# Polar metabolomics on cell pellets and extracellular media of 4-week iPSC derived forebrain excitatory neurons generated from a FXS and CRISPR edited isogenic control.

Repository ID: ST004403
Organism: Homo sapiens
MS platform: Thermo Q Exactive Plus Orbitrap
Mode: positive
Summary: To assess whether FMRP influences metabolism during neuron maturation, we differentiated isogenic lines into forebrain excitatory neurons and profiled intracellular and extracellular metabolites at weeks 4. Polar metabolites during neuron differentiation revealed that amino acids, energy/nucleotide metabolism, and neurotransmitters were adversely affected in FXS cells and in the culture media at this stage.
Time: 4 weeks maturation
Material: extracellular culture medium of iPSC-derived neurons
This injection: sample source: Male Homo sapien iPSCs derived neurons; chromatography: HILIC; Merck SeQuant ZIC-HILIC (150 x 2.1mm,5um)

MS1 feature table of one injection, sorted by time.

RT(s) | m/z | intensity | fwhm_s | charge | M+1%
551 | 367.073 | 1.1e5 | 10 | - | -
551 | 144.077 | 7.0e4 | 39 | - | -
551 | 331.003 | 4.2e4 | 10 | - | -
552 | 345.090 | 4.5e5 | 12 | 1 | 12
552 | 239.001 | 5.7e4 | 6 | - | -
552 | 287.088 | 5.6e4 | 7 | - | -
552 | 394.070 | 4.3e4 | 6 | - | -
554 | 192.033 | 3.9e5 | 23 | - | -
554 | 388.028 | 1.1e5 | 19 | - | -
554 | 450.101 | 8.1e4 | 20 | - | -
554 | 154.134 | 5.3e4 | 13 | - | -
554 | 305.098 | 5.1e4 | 7 | - | -
555 | 87.092 | 6.8e5 | 9 | - | -
555 | 332.109 | 5.5e5 | 29 | - | -
555 | 263.013 | 3.1e5 | 13 | - | -
555 | 235.092 | 1.9e5 | 11 | - | -
555 | 111.069 | 1.0e5 | 17 | - | -
555 | 271.027 | 9.4e4 | 16 | - | -
555 | 300.645 | 7.8e4 | 66 | - | -
555 | 228.196 | 6.7e4 | 62 | - | -
555 | 218.103 | 6.6e4 | 23 | - | -
555 | 474.070 | 6.5e4 | 17 | - | -
555 | 299.072 | 6.3e4 | 24 | - | -
555 | 687.035 | 4.7e4 | 14 | - | -
555 | 215.158 | 4.0e4 | 19 | - | -
556 | 249.045 | 4.4e5 | 11 | - | -
556 | 284.995 | 1.4e5 | 13 | - | -
556 | 179.030 | 7.1e4 | 29 | - | -
556 | 435.041 | 6.4e4 | 16 | - | -
556 | 178.036 | 3.9e4 | 14 | - | -
558 | 132.066 | 7.3e5 | 6 | - | -
558 | 168.069 | 7.0e5 | 11 | - | -
558 | 97.076 | 7.0e5 | 26 | - | -
558 | 258.110 | 6.5e5 | 13 | - | -
558 | 186.112 | 5.2e5 | 6 | - | -
558 | 172.097 | 5.1e5 | 6 | - | -
558 | 171.077 | 4.0e5 | 6 | - | -
558 | 155.154 | 3.8e5 | 6 | - | -
558 | 118.061 | 3.2e5 | 6 | - | -
558 | 294.118 | 3.1e5 | 6 | - | -
